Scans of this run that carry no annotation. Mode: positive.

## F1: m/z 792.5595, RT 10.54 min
204.0871 8
217.1027 4
368.3865 2
369.3954 2
422.3708 2
536.3137 10
537.3159 2
538.3304 6
539.3384 2
607.4032 1
731.5618 1
789.5446 2
790.5624 2
792.5581 100

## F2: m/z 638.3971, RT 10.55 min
199.0500 5
251.0457 4
310.3104 5
327.0773 60
328.0793 8
329.0778 3
419.2339 3
422.2706 3
453.2188 100
454.2213 31
455.2287 3
579.3577 60
580.3655 17
581.3637 3

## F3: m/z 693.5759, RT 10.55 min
227.1986 31
255.2337 30
359.3005 20
362.3388 28
377.3167 81
378.3018 57
395.3275 100
396.3286 22
413.3391 23
565.3366 27
619.3919 30
690.5471 38
691.4873 23
693.5723 52

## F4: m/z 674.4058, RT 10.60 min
167.9937 9
276.0500 3
373.2819 63
374.2853 16
375.2846 4
535.4703 7
671.5331 100
672.5354 65

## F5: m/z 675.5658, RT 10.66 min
177.0880 74
193.1192 30
265.1751 57
337.2333 78
338.2354 31
343.2608 27
359.3023 40
364.3568 26
373.2926 35
374.2860 25
377.3163 100
497.3791 22
672.5325 100
673.5381 54

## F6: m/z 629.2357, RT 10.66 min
167.9954 32
245.2262 10
315.1932 8
319.2243 18
332.2926 11
345.2540 9
371.2235 8
373.2801 10
462.2451 100
463.2509 20
464.2451 13
626.4078 10
626.4761 9
627.5027 65

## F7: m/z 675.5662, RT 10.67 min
177.0907 21
245.2215 10
265.1757 14
337.2379 22
343.2610 17
359.3064 40
374.2851 9
376.3245 11
377.3159 100
378.3203 17
395.3238 12
535.4686 24
672.5336 32
673.5380 18

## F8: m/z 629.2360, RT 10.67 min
167.9949 42
310.3137 19
319.2234 12
335.2098 11
345.2538 19
346.2718 25
347.2589 11
373.2800 13
462.2508 100
463.2498 61
464.2482 23
626.5085 10
627.4522 15
627.5080 48

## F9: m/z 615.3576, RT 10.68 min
221.1836 6
244.1736 5
310.3111 7
336.3311 5
357.2504 5
364.3582 5
448.3557 5
583.4236 5
598.4149 5
612.4993 10
613.3667 8
613.4841 11
613.5367 6
615.3571 100

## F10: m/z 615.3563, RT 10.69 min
204.0860 7
204.1407 8
216.1875 6
223.1487 6
327.2426 6
336.3260 9
346.2668 6
362.3441 9
455.2216 8
557.4485 6
595.3773 9
612.4670 11
613.5516 8
615.3571 100

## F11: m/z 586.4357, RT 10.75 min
241.1971 3
301.2137 3
310.3069 7
324.2125 3
342.2131 3
362.1833 9
418.2462 34
419.2574 6
474.3142 100
475.3156 26
476.3145 3
530.3740 18
531.3757 12
583.5133 3

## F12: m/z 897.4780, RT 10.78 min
396.4269 15
415.1707 21
416.1767 12
499.4023 20
500.4001 11
502.4127 14
563.2257 81
564.2243 23
565.2336 25
619.2910 100
620.2896 56
675.3537 63
676.3471 21
767.3430 10

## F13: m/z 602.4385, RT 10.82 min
223.1578 13
236.1849 12
302.2188 14
310.3077 19
319.2195 23
339.3346 100
348.2898 18
350.3465 29
351.3363 16
367.3676 53
368.3811 13
435.4337 15
600.4036 16
600.5394 18

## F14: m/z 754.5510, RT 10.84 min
173.1536 43
235.0943 64
309.2811 61
615.5024 41
691.4786 58
692.4960 55
710.3747 58
711.3735 100
712.9634 41
713.4672 50
734.5273 46
738.5488 45
739.5532 72
752.4169 45

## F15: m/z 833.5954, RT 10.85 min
187.9901 23
206.1433 35
215.1628 38
233.1760 42
429.2868 22
689.5392 32
690.5486 21
830.0653 20
830.3878 23
830.4703 27
831.4896 31
831.5801 60
831.6433 31
833.5961 100

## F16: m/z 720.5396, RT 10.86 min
436.2632 15
453.2122 13
493.2515 7
496.2957 19
548.3904 15
579.3555 12
608.4139 51
609.4203 25
619.3848 7
703.4903 9
704.4756 7
705.4926 13
717.5556 16
720.5384 100

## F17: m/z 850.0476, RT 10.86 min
218.1069 8
240.1208 6
255.2314 13
287.1121 6
317.1538 6
359.1025 8
523.3229 10
555.4236 8
569.3297 15
807.9995 100
809.0046 21
846.6188 6
847.5177 9
847.5877 10

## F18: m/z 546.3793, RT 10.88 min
167.9975 3
224.2377 6
252.2704 2
270.2470 5
284.2943 6
285.2994 3
306.2788 3
310.3086 6
311.3221 3
474.4678 9
475.4644 2
543.4883 2
544.4951 3
546.3792 100

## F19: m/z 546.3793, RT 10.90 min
167.9901 5
168.9992 2
224.2376 8
252.1488 2
281.1820 2
310.3075 3
323.8839 2
378.2900 3
414.3241 2
543.4849 2
544.2750 2
544.3939 2
544.4700 4
546.3796 100

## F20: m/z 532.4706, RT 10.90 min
265.0587 10
272.2615 13
282.2828 10
312.2236 10
323.2349 10
356.2696 10
361.2874 11
366.2979 13
379.3936 10
470.2819 11
513.4282 14
529.5142 14
530.4627 22
532.4770 100

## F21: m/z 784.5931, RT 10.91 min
179.1312 12
186.0785 37
190.1752 13
204.0876 100
205.0913 19
250.0976 12
309.2786 54
310.2802 18
374.2901 22
375.2802 18
641.5056 16
781.5451 24
782.5422 28
782.5875 20

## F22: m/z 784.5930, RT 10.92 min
184.0719 10
186.0760 28
204.0869 100
205.0887 8
218.1322 5
241.1620 5
259.2444 5
275.2426 5
309.2785 23
349.2013 5
781.5413 11
781.5867 6
782.5367 8
782.5831 8

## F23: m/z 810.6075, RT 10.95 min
184.0745 7
186.0766 39
187.0794 5
204.0863 100
205.0919 16
283.2603 14
284.2657 5
534.2599 19
535.2665 47
536.2714 12
735.4911 9
806.5704 16
807.5751 23
808.5851 10

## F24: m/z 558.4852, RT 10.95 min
181.1588 11
249.1770 10
252.0889 11
305.2568 11
309.2913 9
391.3231 14
469.3942 10
483.4467 10
502.3984 9
540.4120 10
543.4818 11
555.4638 11
556.4952 11
558.4783 100

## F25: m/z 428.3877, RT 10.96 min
205.1918 3
260.1422 3
273.1417 5
342.2799 7
343.2819 6
344.2938 3
410.3349 4
413.2917 3
425.3910 3
426.2661 5
426.3094 9
426.3677 5
426.4050 5
428.3895 100

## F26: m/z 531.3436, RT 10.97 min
166.0784 10
320.2503 9
363.2821 10
364.2862 14
366.2870 10
388.2789 11
404.2436 50
406.2445 12
432.2339 100
433.2425 33
482.2551 10
528.4485 14
529.4573 22
529.5244 18

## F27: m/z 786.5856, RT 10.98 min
184.0750 5
279.0856 6
287.2120 6
309.2776 7
376.1803 6
674.4614 9
704.4713 6
782.5181 6
782.5688 6
783.5090 6
783.5740 12
784.5630 29
785.0408 8
786.5840 100

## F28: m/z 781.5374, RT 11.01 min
184.0725 6
290.1394 8
318.1310 9
337.1449 5
354.1501 6
425.2317 7
545.3243 6
614.3859 5
681.4531 5
694.0038 7
749.5029 5
763.5248 22
764.5272 15
781.5369 100

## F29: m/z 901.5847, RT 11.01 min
253.2140 8
255.2311 12
309.2773 10
591.2574 100
592.2589 42
622.2740 18
623.2856 44
624.2899 24
625.2941 7
869.5554 24
870.5605 12
898.6857 7
899.6816 9
901.5815 40

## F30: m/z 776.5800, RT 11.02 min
197.0796 100
198.0870 59
199.1495 28
201.1713 17
234.1084 22
237.1124 44
257.2205 18
316.1141 25
449.3144 20
693.9904 26
750.5517 23
772.5795 18
774.5615 23
774.6159 43

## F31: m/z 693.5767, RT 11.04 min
335.3048 8
359.3036 27
360.3092 10
377.3176 100
378.3013 52
379.3059 11
395.3272 81
396.3296 28
413.3385 23
580.3885 8
690.5427 30
691.3946 8
691.5093 78
693.5759 46

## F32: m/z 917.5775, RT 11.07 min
579.2583 36
580.2632 16
581.2604 9
607.2614 7
638.2727 9
639.2823 100
640.2857 47
641.2853 8
846.5964 5
858.5680 7
859.5770 6
914.5433 7
915.6886 7
917.5776 80

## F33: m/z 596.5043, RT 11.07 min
227.1263 4
229.1537 4
241.1955 22
243.2084 5
308.3006 5
310.3111 100
311.3134 34
339.4140 4
395.3315 3
415.2589 4
429.3372 5
563.4948 3
594.4773 10
594.5297 4

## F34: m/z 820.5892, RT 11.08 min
186.0745 1
204.0879 3
303.2348 1
307.2621 1
538.3353 7
539.2623 1
539.3351 2
564.3513 5
565.3550 2
566.3674 1
817.6085 2
818.4567 1
818.6252 1
820.5880 100

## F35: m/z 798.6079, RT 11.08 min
186.0748 37
187.0795 6
204.0864 100
217.0982 3
313.2750 4
326.1984 4
335.3031 3
538.3366 6
569.4729 3
794.5726 32
795.5079 3
795.5808 28
796.4544 3
796.5931 16

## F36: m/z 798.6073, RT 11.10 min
186.0759 48
204.0858 100
205.0918 6
310.3109 3
333.2548 3
335.3024 3
378.3153 3
538.3376 5
539.3365 4
794.5660 17
795.5806 14
796.5049 3
796.5988 12
798.5970 8

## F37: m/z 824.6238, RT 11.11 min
186.0751 34
187.0801 7
204.0871 100
205.0874 10
309.2751 3
538.3356 5
539.3386 3
564.3524 4
566.3559 3
603.5267 3
820.5867 44
821.4948 3
821.5948 70
822.6006 27

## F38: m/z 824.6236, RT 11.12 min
186.0757 34
204.0868 100
205.0889 11
206.0872 5
217.1062 3
303.2257 3
307.2520 3
538.3292 4
539.3380 5
564.3491 3
820.5847 33
821.5937 41
822.4949 5
822.5986 18

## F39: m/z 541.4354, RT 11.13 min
167.9920 16
221.2267 14
261.1192 57
284.2979 16
374.3071 16
376.2804 48
399.2780 16
401.2819 100
402.2779 52
524.5215 17
538.5298 24
538.5910 17
539.3474 14
539.4175 17

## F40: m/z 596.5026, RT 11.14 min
193.1769 3
231.2104 3
238.2167 3
241.1944 28
242.2012 5
243.2238 3
310.3101 100
311.3132 19
348.3281 3
432.3708 3
466.4038 3
525.4284 3
593.4982 4
594.4974 5

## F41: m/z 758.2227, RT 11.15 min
225.0459 24
239.0937 50
281.0508 25
299.0602 100
300.0622 22
301.0582 13
341.0247 13
355.0649 31
356.0631 13
359.0273 50
360.0344 14
415.0372 48
416.0363 15
429.0896 22

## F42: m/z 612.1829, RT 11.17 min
221.0854 16
239.0959 43
266.9974 23
281.0523 20
285.0083 59
286.0118 16
299.0605 40
310.3102 71
311.3110 26
355.0698 100
356.0709 28
357.0670 18
400.9833 22
418.9955 31

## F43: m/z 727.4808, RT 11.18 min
197.0789 8
198.0817 4
206.1202 2
328.0759 3
389.0721 2
407.3607 2
581.3649 3
706.5111 4
707.5003 3
708.5183 3
724.5033 3
725.5198 4
725.5709 5
727.4814 100

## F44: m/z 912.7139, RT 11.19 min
307.2633 100
308.2679 20
309.2733 2
579.2584 3
639.2886 2
912.7070 4

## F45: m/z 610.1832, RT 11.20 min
221.0859 16
239.0964 44
267.0009 19
285.0095 55
286.0081 18
299.0623 67
300.0610 14
310.3098 53
311.3112 16
355.0704 100
356.0709 42
357.0677 23
400.9857 17
418.9965 15

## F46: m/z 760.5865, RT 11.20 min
197.0816 100
239.0982 28
281.0501 18
299.0612 66
300.0609 22
341.0158 46
359.0235 41
415.0333 25
416.0400 23
500.3940 73
579.3622 23
705.5042 42
757.4960 40
758.5041 28

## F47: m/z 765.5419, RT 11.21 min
453.2253 1
498.3740 2
500.3966 5
579.3620 4
580.3653 3
705.4081 1
705.5019 10
706.4114 1
706.5025 4
727.4833 1
762.6281 8
763.5513 2
763.6290 10
765.5411 100

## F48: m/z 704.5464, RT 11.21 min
245.1186 31
276.1583 29
286.1440 60
304.1554 57
322.1642 100
323.1671 28
327.0790 28
350.1592 89
434.2934 61
453.2161 26
462.2892 28
579.3588 59
684.4290 39
701.5341 34

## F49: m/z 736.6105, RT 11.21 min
362.3332 4
474.3795 33
475.3829 10
498.3758 13
499.3870 5
577.3489 5
591.3649 6
619.3987 9
620.3883 8
633.4066 10
701.4553 4
733.5631 7
734.5641 6
736.6085 100

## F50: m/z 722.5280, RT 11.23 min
327.0787 10
453.2168 17
454.2165 12
579.3619 81
580.3620 20
581.3731 6
593.3668 7
655.5344 10
656.5421 12
705.5025 100
706.4984 59
707.5095 18
719.5809 7
720.5794 11

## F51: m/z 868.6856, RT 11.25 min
289.2518 2
307.2633 100
308.2673 14
533.2515 2
592.2798 4
593.2768 17
594.2703 6
865.0989 3
865.5660 3

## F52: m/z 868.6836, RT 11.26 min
271.2478 3
307.2628 100
308.2655 28
309.2660 2
315.2771 3
533.2450 3
592.2738 9
593.2781 32
594.2736 10
594.5047 2
742.4261 3
865.7282 2
866.6515 5
868.6774 4

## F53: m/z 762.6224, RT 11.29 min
188.1514 5
236.1532 4
453.2238 11
482.3795 7
498.3778 14
500.3972 40
501.3979 11
579.3557 21
580.3725 5
705.3959 6
705.5005 38
706.5019 18
758.5081 4
762.6210 100

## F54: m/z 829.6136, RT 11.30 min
246.1041 1
271.1539 1
307.2650 5
308.2662 3
528.3643 2
551.5699 1
558.3221 2
571.4538 1
693.7456 1
705.5217 2
827.5473 4
827.5779 4
827.6532 3
829.6140 100

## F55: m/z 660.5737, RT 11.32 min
167.9896 14
359.3078 17
360.3132 15
362.3418 26
377.3190 100
378.3209 23
395.3250 26
396.3332 30
656.5320 15
657.4018 16
657.5263 36
658.3981 22
658.5120 55
658.5507 38

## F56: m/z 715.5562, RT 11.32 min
283.2828 8
400.2786 9
417.3090 23
418.3242 13
558.2863 9
571.2864 12
601.4725 25
603.4808 8
620.3981 10
697.4342 8
712.5357 22
713.4703 8
713.5353 10
715.5547 100

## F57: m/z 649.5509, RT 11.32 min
331.2723 20
349.2919 47
350.2846 21
351.3000 49
352.2896 20
364.3586 85
365.3576 100
367.2914 33
368.3024 30
369.3078 22
509.2794 19
647.4268 43
647.5360 19
649.5507 31

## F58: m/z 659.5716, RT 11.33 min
263.2393 11
274.2269 15
308.2824 12
359.3033 33
377.3097 44
395.3222 18
396.3230 17
495.2676 13
655.5485 14
656.5358 100
656.7689 13
657.4172 29
657.5046 51
657.5432 53

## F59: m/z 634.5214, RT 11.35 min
284.2944 18
297.2740 18
325.2222 15
325.2800 14
332.3004 14
333.2987 30
333.3306 15
336.3267 44
346.3275 15
351.3044 20
370.3131 23
573.5164 14
631.5717 15
634.5196 100

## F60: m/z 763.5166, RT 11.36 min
184.0761 9
236.1491 18
500.3928 28
501.4039 15
551.3293 9
579.3574 40
580.3569 11
607.3839 12
663.4471 11
664.3076 9
705.5003 100
706.4995 33
707.5065 11
761.5815 13

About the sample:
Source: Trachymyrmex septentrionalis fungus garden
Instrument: maXis
Material: fungus garden
Extract: dichloromethane/methanol
Method: C18 reversed phase, ESI, maXis Q-TOF
Title: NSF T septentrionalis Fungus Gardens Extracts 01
